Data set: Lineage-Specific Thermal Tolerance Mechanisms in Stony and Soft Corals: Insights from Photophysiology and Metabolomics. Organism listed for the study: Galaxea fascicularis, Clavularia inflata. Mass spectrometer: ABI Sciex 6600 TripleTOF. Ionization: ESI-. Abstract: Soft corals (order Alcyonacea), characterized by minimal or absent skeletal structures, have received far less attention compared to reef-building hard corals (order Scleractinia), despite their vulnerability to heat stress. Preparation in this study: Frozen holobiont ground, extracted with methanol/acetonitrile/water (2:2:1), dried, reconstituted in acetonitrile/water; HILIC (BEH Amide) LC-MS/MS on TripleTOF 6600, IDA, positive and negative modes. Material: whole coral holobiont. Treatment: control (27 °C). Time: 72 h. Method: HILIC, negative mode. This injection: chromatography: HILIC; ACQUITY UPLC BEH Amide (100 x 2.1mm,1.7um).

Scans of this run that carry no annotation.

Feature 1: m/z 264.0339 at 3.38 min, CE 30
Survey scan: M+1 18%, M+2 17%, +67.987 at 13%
{(78.035,1.00)|(122.022,0.98)|(61.988,0.38)}

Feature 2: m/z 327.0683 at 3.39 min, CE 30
{(265.144,1.00)|(210.026,0.67)|(59.015,0.41)}

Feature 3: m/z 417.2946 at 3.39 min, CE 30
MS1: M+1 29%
{(59.015,1.00)|(265.143,0.64)|(158.960,0.40)|(102.056,0.32)}

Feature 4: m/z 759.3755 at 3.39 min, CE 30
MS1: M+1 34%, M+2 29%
{(397.131,1.00)|(415.147,0.90)|(699.370,0.45)|(301.219,0.17)|(397.115,0.15)|(699.335,0.06)}

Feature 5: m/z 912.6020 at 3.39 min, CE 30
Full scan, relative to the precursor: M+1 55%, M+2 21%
{(912.602,1.00)|(750.573,0.03)|(179.055,0.01)}

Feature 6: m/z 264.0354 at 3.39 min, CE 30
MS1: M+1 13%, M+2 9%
{(78.035,1.00)|(122.026,0.58)}

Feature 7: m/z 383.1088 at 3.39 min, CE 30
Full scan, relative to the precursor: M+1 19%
{(201.065,1.00)|(321.104,1.00)|(249.086,1.00)|(159.015,0.51)|(161.047,0.47)|(206.081,0.43)|(275.060,0.37)|(59.013,0.34)|(232.069,0.34)|(222.077,0.33)|(122.031,0.33)|(275.053,0.25)|(61.985,0.23)|(189.057,0.20)|(182.056,0.20)|(174.058,0.10)|(61.992,0.06)}

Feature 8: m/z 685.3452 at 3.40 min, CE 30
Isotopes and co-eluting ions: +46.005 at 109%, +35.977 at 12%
{(397.130,1.00)|(287.207,0.85)}

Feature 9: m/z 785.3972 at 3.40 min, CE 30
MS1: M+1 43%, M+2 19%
{(397.138,1.00)|(327.236,0.34)|(415.133,0.20)|(725.366,0.17)|(725.414,0.15)|(415.147,0.14)|(305.088,0.12)|(327.221,0.05)}

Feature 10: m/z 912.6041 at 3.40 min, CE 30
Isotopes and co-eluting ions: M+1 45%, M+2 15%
{(912.604,1.00)}

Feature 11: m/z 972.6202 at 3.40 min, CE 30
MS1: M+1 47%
{(912.607,1.00)}

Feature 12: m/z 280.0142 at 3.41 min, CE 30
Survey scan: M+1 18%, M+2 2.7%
{(78.035,1.00)|(122.023,0.82)|(61.988,0.25)|(156.987,0.23)}

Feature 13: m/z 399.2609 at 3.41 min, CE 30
{(355.281,1.00)|(194.118,0.46)|(169.095,0.43)|(130.088,0.30)|(171.103,0.26)|(116.076,0.21)|(59.017,0.20)|(147.050,0.16)}

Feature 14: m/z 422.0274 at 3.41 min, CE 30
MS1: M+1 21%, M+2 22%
{(280.017,1.00)|(122.027,0.29)|(264.029,0.08)|(236.022,0.08)|(201.021,0.07)}

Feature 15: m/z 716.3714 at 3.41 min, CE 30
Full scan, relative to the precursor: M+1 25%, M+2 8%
{(61.991,1.00)|(397.127,0.62)|(235.082,0.14)}

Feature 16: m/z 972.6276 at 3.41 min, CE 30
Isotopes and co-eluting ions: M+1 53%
{(912.601,1.00)|(912.692,0.02)|(919.955,0.02)}

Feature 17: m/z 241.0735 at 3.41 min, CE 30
{(59.016,1.00)|(158.962,0.62)|(61.989,0.38)|(114.973,0.13)}

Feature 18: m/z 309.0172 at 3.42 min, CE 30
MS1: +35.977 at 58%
{(151.026,1.00)|(61.989,0.17)|(272.918,0.16)|(108.019,0.03)}

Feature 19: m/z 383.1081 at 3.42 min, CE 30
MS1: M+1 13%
{(275.066,1.00)|(201.070,0.60)|(321.108,0.39)|(201.020,0.39)|(222.079,0.24)|(176.074,0.24)|(218.064,0.22)|(249.099,0.17)|(206.078,0.16)|(188.035,0.15)|(61.988,0.13)|(249.088,0.12)|(159.013,0.09)|(143.041,0.09)|(130.046,0.08)|(89.026,0.07)|(59.012,0.06)|(182.043,0.05)}

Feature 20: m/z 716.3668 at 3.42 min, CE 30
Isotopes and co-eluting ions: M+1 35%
{(61.988,1.00)|(397.138,0.48)|(163.080,0.39)}

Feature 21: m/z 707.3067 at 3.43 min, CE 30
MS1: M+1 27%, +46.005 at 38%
{(707.314,1.00)|(397.135,0.50)|(647.341,0.38)|(415.154,0.26)}

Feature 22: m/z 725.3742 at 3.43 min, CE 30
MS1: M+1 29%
{(415.138,1.00)|(327.229,0.89)|(397.136,0.84)|(235.077,0.43)}

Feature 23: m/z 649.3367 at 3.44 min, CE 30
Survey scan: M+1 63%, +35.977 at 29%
{(397.128,1.00)|(251.199,0.45)}

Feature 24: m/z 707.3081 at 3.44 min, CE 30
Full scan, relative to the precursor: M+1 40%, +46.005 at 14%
{(397.132,1.00)|(707.305,0.65)|(647.336,0.41)|(415.154,0.33)|(415.136,0.20)|(249.194,0.10)}

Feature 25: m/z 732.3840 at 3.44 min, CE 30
{(415.147,1.00)|(416.146,0.44)|(398.134,0.29)|(397.132,0.22)|(398.158,0.17)|(274.187,0.14)|(273.190,0.11)|(672.326,0.11)|(230.200,0.05)|(397.148,0.04)|(179.053,0.03)|(161.044,0.03)}

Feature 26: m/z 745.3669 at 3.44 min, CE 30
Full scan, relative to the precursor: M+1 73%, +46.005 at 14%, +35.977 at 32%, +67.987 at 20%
{(415.150,1.00)|(674.353,0.64)|(397.133,0.44)|(287.215,0.08)}

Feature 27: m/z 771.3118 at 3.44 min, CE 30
{(711.309,1.00)|(711.378,0.42)|(711.276,0.22)|(435.088,0.13)}

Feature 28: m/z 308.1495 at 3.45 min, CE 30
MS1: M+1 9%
{(61.988,1.00)|(41.999,0.21)}

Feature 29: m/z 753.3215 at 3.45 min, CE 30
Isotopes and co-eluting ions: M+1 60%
{(437.116,1.00)|(415.145,0.39)|(78.920,0.05)}

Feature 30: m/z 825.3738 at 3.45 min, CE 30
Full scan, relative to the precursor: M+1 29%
{(151.025,1.00)|(699.355,0.32)|(301.217,0.21)}

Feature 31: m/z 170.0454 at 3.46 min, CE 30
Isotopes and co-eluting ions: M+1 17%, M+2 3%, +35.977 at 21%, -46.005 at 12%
{(134.865,1.00)}

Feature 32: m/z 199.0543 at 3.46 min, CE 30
{(59.014,1.00)|(43.003,0.85)}

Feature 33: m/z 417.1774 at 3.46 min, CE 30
{(265.147,1.00)|(314.971,0.34)|(356.995,0.12)|(96.961,0.09)|(59.016,0.07)|(356.978,0.06)}

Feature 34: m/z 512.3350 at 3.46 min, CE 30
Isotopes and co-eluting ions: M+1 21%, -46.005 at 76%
{(512.336,1.00)}

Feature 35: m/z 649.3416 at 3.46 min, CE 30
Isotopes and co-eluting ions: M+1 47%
{(397.135,1.00)|(251.205,0.46)|(415.133,0.10)|(89.025,0.04)}

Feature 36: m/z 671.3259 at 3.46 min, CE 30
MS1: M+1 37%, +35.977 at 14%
{(415.145,1.00)|(397.138,0.25)|(273.187,0.16)|(253.094,0.09)|(397.119,0.04)|(119.034,0.03)|(89.025,0.03)|(229.189,0.03)}

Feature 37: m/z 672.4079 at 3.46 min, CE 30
{(672.412,1.00)|(415.139,0.47)|(262.092,0.37)|(144.064,0.24)|(416.146,0.24)|(398.139,0.23)|(654.409,0.18)|(654.385,0.16)|(397.130,0.13)|(409.316,0.08)|(188.052,0.06)|(114.055,0.05)|(119.947,0.05)|(415.166,0.03)|(132.066,0.03)|(253.094,0.03)|(244.080,0.01)|(190.077,0.01)}

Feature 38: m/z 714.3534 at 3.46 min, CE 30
{(654.380,1.00)|(397.132,0.73)|(398.131,0.56)|(398.149,0.56)|(654.354,0.47)|(415.138,0.40)|(61.989,0.33)|(416.142,0.25)|(416.160,0.17)|(436.283,0.15)|(255.245,0.04)}

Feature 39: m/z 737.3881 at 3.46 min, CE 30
{(397.135,1.00)|(61.989,0.66)|(677.374,0.60)|(415.136,0.25)|(279.229,0.23)|(399.132,0.15)|(398.126,0.12)|(677.344,0.12)|(400.142,0.06)}

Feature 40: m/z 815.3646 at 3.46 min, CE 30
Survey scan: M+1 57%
{(695.315,1.00)|(141.014,0.19)|(695.280,0.17)|(419.103,0.13)|(755.345,0.12)|(141.018,0.05)}

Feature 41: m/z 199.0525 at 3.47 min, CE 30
{(116.925,1.00)}

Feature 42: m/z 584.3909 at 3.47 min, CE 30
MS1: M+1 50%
{(510.360,1.00)|(510.330,0.21)}

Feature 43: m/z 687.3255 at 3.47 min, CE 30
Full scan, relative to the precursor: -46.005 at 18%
{(687.320,1.00)|(397.129,0.38)}

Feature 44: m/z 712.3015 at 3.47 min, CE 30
{(398.135,1.00)|(397.135,0.88)|(652.362,0.88)|(416.149,0.34)|(61.989,0.30)|(235.087,0.22)|(543.194,0.20)|(254.226,0.17)|(415.137,0.16)|(416.179,0.07)|(59.014,0.05)}

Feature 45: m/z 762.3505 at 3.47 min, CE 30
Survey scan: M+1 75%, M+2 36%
{(61.988,1.00)|(762.344,0.53)}

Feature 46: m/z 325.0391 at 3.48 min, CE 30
{(237.999,1.00)|(141.000,0.26)|(59.014,0.17)}

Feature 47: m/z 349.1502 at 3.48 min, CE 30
{(171.077,1.00)|(248.975,0.84)|(127.089,0.31)|(248.994,0.15)|(224.111,0.14)|(224.100,0.10)|(198.989,0.10)|(40.022,0.03)}

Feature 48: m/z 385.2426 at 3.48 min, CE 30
{(59.016,1.00)|(141.004,0.77)|(129.099,0.74)}

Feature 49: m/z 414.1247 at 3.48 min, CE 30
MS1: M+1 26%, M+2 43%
{(61.987,1.00)}

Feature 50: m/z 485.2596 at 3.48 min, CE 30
{(485.266,1.00)|(201.025,0.59)|(343.025,0.32)|(300.147,0.18)|(130.086,0.06)|(59.014,0.03)}

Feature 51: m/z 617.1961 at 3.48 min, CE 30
{(585.193,1.00)|(148.009,0.84)|(585.157,0.67)}

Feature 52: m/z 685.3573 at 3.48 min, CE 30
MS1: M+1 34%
{(397.130,1.00)|(625.352,0.42)|(415.143,0.30)|(287.211,0.19)|(415.163,0.06)|(227.196,0.05)|(415.118,0.05)|(625.326,0.03)}

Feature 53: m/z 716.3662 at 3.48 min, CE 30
{(61.988,1.00)|(400.152,0.51)}

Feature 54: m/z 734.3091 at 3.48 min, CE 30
{(397.134,1.00)|(398.133,0.74)|(674.349,0.65)|(415.151,0.61)|(397.118,0.61)|(416.153,0.27)|(275.198,0.23)|(276.204,0.20)|(397.168,0.10)|(61.988,0.09)|(416.130,0.05)|(235.073,0.05)|(89.022,0.05)|(673.346,0.03)|(287.082,0.03)|(235.094,0.03)|(417.153,0.03)|(415.119,0.03)}

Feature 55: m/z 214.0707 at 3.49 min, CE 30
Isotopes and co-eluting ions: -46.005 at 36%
{(151.027,1.00)|(61.989,0.92)|(108.020,0.18)|(42.001,0.02)}

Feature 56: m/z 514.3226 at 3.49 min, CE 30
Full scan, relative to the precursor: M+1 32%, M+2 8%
{(470.294,1.00)|(186.125,0.16)|(514.325,0.15)|(470.890,0.06)}

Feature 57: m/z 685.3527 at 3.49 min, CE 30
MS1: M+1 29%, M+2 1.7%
{(397.132,1.00)|(415.142,0.49)|(685.346,0.23)|(625.403,0.12)|(227.202,0.11)|(625.322,0.09)|(625.353,0.09)|(611.328,0.09)|(305.088,0.06)}

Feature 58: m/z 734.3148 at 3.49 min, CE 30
{(397.133,1.00)|(398.135,0.79)|(674.344,0.43)|(415.146,0.42)|(416.150,0.17)|(275.207,0.13)|(276.204,0.11)|(61.988,0.09)|(673.345,0.05)|(235.077,0.04)|(287.076,0.04)|(275.192,0.02)|(125.024,0.02)|(305.082,0.02)|(417.147,0.02)}

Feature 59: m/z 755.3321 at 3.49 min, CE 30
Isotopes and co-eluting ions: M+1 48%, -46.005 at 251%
{(695.318,1.00)|(437.107,0.05)|(437.130,0.05)|(439.114,0.04)|(695.281,0.03)}

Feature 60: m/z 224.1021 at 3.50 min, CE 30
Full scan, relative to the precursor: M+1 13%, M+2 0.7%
{(61.990,1.00)|(42.002,0.05)|(59.016,0.02)}

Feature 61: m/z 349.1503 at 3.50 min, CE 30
{(171.077,1.00)|(224.100,0.96)|(248.977,0.44)|(128.080,0.36)|(75.009,0.14)|(182.998,0.11)|(248.996,0.06)|(127.086,0.05)}

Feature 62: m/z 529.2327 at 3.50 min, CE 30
{(109.066,1.00)}

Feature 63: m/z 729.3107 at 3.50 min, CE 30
{(669.286,1.00)|(669.304,0.46)|(397.147,0.12)|(75.010,0.05)}

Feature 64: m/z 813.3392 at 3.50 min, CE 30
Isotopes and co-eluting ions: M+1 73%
{(693.283,1.00)|(141.016,0.23)}

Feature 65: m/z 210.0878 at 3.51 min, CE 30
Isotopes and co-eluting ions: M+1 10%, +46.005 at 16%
{(59.013,1.00)}

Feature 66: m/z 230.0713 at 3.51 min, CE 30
{(43.019,1.00)}

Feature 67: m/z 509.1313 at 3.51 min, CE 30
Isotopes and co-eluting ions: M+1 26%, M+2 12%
{(148.005,1.00)}

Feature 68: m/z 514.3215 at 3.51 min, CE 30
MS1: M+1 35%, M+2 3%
{(470.302,1.00)|(514.316,0.14)|(426.309,0.08)|(496.292,0.07)|(187.108,0.05)|(470.256,0.05)|(470.329,0.05)|(186.132,0.04)|(186.121,0.04)|(300.180,0.03)}

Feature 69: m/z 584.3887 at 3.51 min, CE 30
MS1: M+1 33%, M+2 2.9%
{(510.349,1.00)|(510.372,1.00)}

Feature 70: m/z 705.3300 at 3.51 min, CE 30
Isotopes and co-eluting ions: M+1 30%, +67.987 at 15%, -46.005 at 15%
{(397.133,1.00)|(415.155,0.22)|(415.131,0.05)|(415.146,0.05)}

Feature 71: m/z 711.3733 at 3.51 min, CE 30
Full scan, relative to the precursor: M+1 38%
{(397.139,1.00)|(651.363,0.62)|(415.147,0.43)|(305.093,0.07)|(253.214,0.05)|(287.078,0.05)|(235.085,0.04)|(253.100,0.03)|(61.988,0.03)|(415.171,0.03)}

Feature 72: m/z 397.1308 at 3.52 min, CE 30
{(217.003,1.00)|(276.937,0.85)|(145.088,0.41)|(59.015,0.39)}

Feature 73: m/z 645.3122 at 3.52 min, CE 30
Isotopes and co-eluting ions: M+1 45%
{(397.139,1.00)|(308.586,0.41)|(397.125,0.31)}

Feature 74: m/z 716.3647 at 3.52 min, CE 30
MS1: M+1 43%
{(61.990,1.00)}
